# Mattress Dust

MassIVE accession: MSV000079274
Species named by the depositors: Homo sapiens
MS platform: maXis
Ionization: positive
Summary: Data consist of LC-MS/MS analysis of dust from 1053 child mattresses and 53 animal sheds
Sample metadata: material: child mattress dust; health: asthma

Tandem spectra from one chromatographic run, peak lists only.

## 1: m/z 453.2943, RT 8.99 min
	{133.086, 25}
	{369.303, 26}
	{370.300, 30}
	{453.294, 100}

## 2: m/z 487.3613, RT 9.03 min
	{312.293, 2}
	{487.360, 100}

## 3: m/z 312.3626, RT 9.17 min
	{296.336, 4}
	{312.362, 100}

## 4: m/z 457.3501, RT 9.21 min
	{308.292, 7}
	{337.303, 3}
	{339.323, 9}
	{457.349, 100}

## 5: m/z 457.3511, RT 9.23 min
	{339.333, 6}
	{457.351, 100}

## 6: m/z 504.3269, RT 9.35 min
	{133.086, 8}
	{144.079, 4}
	{177.112, 4}
	{289.159, 4}
	{333.182, 10}
	{427.306, 4}
	{481.266, 4}
	{501.377, 10}
	{502.377, 12}
	{504.325, 100}

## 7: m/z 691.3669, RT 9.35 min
	{133.087, 2}
	{571.418, 6}
	{572.430, 3}
	{589.425, 2}
	{591.438, 3}
	{691.367, 100}

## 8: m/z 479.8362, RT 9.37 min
	{133.085, 78}
	{144.073, 69}
	{177.112, 100}
	{178.114, 35}
	{289.160, 44}
	{333.190, 34}
	{377.209, 93}
	{437.225, 48}

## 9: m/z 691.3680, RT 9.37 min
	{571.419, 4}
	{591.443, 4}
	{691.366, 100}

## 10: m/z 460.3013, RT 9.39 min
	{133.084, 7}
	{144.074, 11}
	{177.113, 8}
	{377.210, 12}
	{460.301, 100}

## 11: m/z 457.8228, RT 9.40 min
	{133.086, 77}
	{144.076, 64}
	{177.114, 100}
	{333.189, 81}

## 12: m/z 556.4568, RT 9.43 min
	{201.112, 100}
	{202.116, 10}
	{283.264, 8}
	{311.294, 89}
	{312.297, 28}
	{313.301, 5}
	{556.455, 47}

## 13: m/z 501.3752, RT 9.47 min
	{311.294, 3}
	{501.377, 100}

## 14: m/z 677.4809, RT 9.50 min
	{677.479, 100}

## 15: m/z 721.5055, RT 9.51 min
	{283.260, 5}
	{721.507, 100}

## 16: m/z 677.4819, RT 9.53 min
	{283.261, 3}
	{677.482, 100}

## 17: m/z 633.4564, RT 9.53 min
	{633.456, 100}

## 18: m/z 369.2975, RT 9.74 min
	{106.086, 14}
	{311.294, 9}
	{354.335, 6}
	{369.298, 100}

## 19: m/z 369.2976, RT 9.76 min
	{311.293, 11}
	{354.340, 5}
	{369.297, 100}

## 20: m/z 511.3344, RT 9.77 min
	{133.085, 6}
	{144.076, 11}
	{177.111, 12}
	{199.092, 4}
	{326.302, 4}
	{333.186, 5}
	{377.215, 6}
	{421.239, 4}
	{511.334, 100}

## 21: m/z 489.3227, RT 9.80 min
	{133.087, 13}
	{144.073, 12}
	{166.089, 6}
	{333.191, 6}
	{377.214, 11}
	{479.244, 6}
	{486.317, 8}
	{489.322, 100}

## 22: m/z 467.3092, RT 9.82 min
	{133.079, 6}
	{177.114, 11}
	{411.212, 7}
	{467.308, 100}

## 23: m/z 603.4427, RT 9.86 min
	{600.415, 5}
	{603.445, 100}

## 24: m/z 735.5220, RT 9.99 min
	{735.521, 100}

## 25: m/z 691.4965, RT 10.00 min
	{221.141, 1}
	{691.497, 100}

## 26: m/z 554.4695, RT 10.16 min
	{109.099, 4}
	{133.085, 11}
	{177.113, 4}
	{199.134, 72}
	{200.136, 9}
	{311.294, 100}
	{312.298, 21}
	{313.303, 3}
	{327.201, 8}
	{537.436, 2}
	{554.477, 25}

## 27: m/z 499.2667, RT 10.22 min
	{142.937, 14}
	{419.310, 5}
	{496.322, 9}
	{496.829, 11}
	{497.343, 7}
	{499.268, 100}

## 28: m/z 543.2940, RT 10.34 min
	{142.938, 6}
	{423.346, 7}
	{424.341, 5}
	{543.294, 100}

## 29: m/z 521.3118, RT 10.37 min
	{215.129, 6}
	{259.156, 4}
	{303.177, 7}
	{441.355, 100}
	{442.358, 27}
	{443.361, 6}

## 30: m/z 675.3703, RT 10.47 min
	{555.427, 5}
	{675.370, 100}

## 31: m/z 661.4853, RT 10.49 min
	{661.396, 5}
	{661.487, 100}

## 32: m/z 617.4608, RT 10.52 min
	{615.430, 3}
	{617.459, 100}

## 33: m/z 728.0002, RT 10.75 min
	{133.085, 100}
	{144.076, 60}
	{166.088, 45}
	{177.111, 81}
	{188.107, 38}
	{210.114, 35}
	{377.214, 41}

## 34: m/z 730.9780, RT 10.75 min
	{133.084, 14}
	{144.078, 8}
	{166.089, 9}
	{177.110, 7}
	{265.163, 6}
	{377.218, 9}
	{730.979, 100}

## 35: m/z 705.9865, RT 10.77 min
	{133.086, 100}
	{144.078, 94}
	{146.090, 26}
	{166.090, 73}
	{177.111, 47}
	{188.101, 25}
	{210.118, 25}
	{221.139, 36}
	{232.126, 25}
	{265.166, 45}
	{276.161, 27}
	{333.192, 26}
	{377.219, 40}
	{421.236, 26}

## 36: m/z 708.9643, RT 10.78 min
	{133.088, 8}
	{144.077, 10}
	{166.093, 7}
	{177.112, 11}
	{210.116, 5}
	{708.966, 100}

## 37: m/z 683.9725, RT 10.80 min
	{133.086, 100}
	{134.091, 26}
	{144.077, 29}
	{166.090, 67}
	{177.113, 96}
	{188.105, 31}
	{210.115, 36}
	{254.142, 29}
	{331.170, 27}
	{377.213, 53}
	{419.225, 27}
	{421.231, 28}
	{567.303, 26}

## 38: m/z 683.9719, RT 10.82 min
	{133.086, 100}
	{144.075, 92}
	{166.089, 76}
	{177.112, 78}
	{188.102, 96}
	{199.125, 42}
	{210.120, 44}
	{221.139, 58}
	{232.129, 52}
	{314.245, 47}
	{419.221, 45}

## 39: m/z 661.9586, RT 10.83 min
	{133.085, 72}
	{144.078, 62}
	{146.093, 25}
	{166.090, 47}
	{177.111, 100}
	{188.103, 82}
	{210.113, 34}
	{221.142, 36}
	{222.139, 33}
	{377.220, 34}
	{471.336, 30}
	{507.271, 31}
	{513.379, 33}
	{661.964, 26}

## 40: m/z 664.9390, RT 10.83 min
	{133.086, 6}
	{144.077, 11}
	{166.088, 5}
	{177.112, 14}
	{188.100, 7}
	{305.165, 5}
	{333.182, 5}
	{664.940, 100}

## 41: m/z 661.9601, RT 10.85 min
	{133.086, 48}
	{144.077, 54}
	{166.090, 39}
	{177.111, 100}
	{188.102, 28}
	{221.138, 32}
	{265.172, 14}
	{289.163, 17}
	{333.188, 34}
	{377.211, 30}
	{613.335, 14}
	{657.370, 20}
	{659.468, 31}

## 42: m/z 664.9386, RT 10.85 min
	{133.085, 7}
	{144.075, 9}
	{166.091, 8}
	{177.113, 8}
	{188.103, 4}
	{377.216, 8}
	{664.938, 100}

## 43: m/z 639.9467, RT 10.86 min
	{133.085, 100}
	{134.089, 29}
	{144.076, 50}
	{166.087, 34}
	{175.093, 27}
	{177.112, 68}
	{188.105, 46}
	{210.115, 32}
	{221.139, 59}
	{222.140, 27}
	{377.212, 49}
	{419.227, 35}
	{421.238, 33}

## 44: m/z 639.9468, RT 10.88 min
	{124.081, 24}
	{133.086, 100}
	{134.087, 26}
	{144.076, 89}
	{166.088, 37}
	{177.110, 93}
	{188.100, 36}
	{221.138, 32}
	{265.163, 27}
	{377.214, 27}
	{419.222, 21}
	{421.239, 46}
	{567.295, 23}
	{613.348, 25}

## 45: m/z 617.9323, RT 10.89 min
	{102.069, 26}
	{124.080, 26}
	{133.086, 89}
	{134.090, 25}
	{144.074, 35}
	{166.090, 52}
	{177.111, 71}
	{210.116, 24}
	{221.138, 46}
	{333.190, 32}
	{375.194, 24}
	{377.217, 44}
	{613.333, 32}
	{615.444, 100}

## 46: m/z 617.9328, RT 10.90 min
	{133.085, 96}
	{144.075, 100}
	{166.088, 40}
	{177.111, 96}
	{188.103, 39}
	{199.131, 27}
	{210.115, 44}
	{221.141, 53}
	{232.126, 45}
	{377.210, 30}
	{421.236, 29}
	{485.339, 29}
	{515.352, 24}
	{615.439, 68}

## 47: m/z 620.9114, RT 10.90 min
	{133.086, 8}
	{144.074, 12}
	{166.096, 7}
	{177.111, 13}
	{188.104, 4}
	{221.140, 6}
	{377.211, 5}
	{419.222, 4}
	{421.239, 6}
	{620.911, 100}

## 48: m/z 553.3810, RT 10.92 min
	{173.153, 6}
	{553.382, 100}

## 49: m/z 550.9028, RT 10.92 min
	{117.090, 62}
	{173.154, 100}
	{371.232, 61}

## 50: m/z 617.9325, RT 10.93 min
	{133.085, 80}
	{144.074, 77}
	{166.088, 53}
	{177.111, 100}
	{188.102, 61}
	{221.139, 58}
	{377.217, 62}
	{421.231, 59}
	{613.345, 38}
	{615.438, 46}

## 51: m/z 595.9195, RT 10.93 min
	{133.086, 99}
	{144.077, 100}
	{146.098, 31}
	{166.091, 67}
	{175.091, 31}
	{177.113, 69}
	{178.114, 28}
	{188.103, 49}
	{221.140, 33}
	{289.161, 25}
	{311.293, 28}
	{333.191, 57}
	{377.215, 72}
	{525.286, 27}

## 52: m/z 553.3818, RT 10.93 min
	{173.154, 5}
	{553.383, 100}

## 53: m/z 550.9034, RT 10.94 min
	{117.089, 57}
	{173.154, 100}

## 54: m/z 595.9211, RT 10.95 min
	{133.086, 100}
	{144.075, 51}
	{166.089, 83}
	{177.111, 91}
	{199.090, 44}
	{221.141, 32}
	{241.182, 41}
	{289.164, 40}
	{333.189, 49}
	{523.277, 33}

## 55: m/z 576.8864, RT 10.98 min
	{133.088, 11}
	{166.088, 10}
	{177.112, 13}
	{377.221, 9}
	{576.884, 100}

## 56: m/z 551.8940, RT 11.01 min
	{133.086, 98}
	{144.075, 100}
	{177.110, 77}
	{178.116, 31}
	{188.104, 28}
	{221.141, 44}
	{421.250, 30}
	{525.288, 46}

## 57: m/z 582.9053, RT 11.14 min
	{582.401, 100}
	{582.903, 56}
	{583.404, 24}

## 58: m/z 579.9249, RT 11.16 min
	{115.114, 100}
	{173.152, 98}

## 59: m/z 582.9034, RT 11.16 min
	{115.111, 4}
	{173.152, 8}
	{369.254, 4}
	{582.905, 100}

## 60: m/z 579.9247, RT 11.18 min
	{115.112, 42}
	{173.152, 100}
	{231.193, 26}
	{311.217, 51}
	{369.265, 31}
	{371.240, 25}
	{429.273, 23}
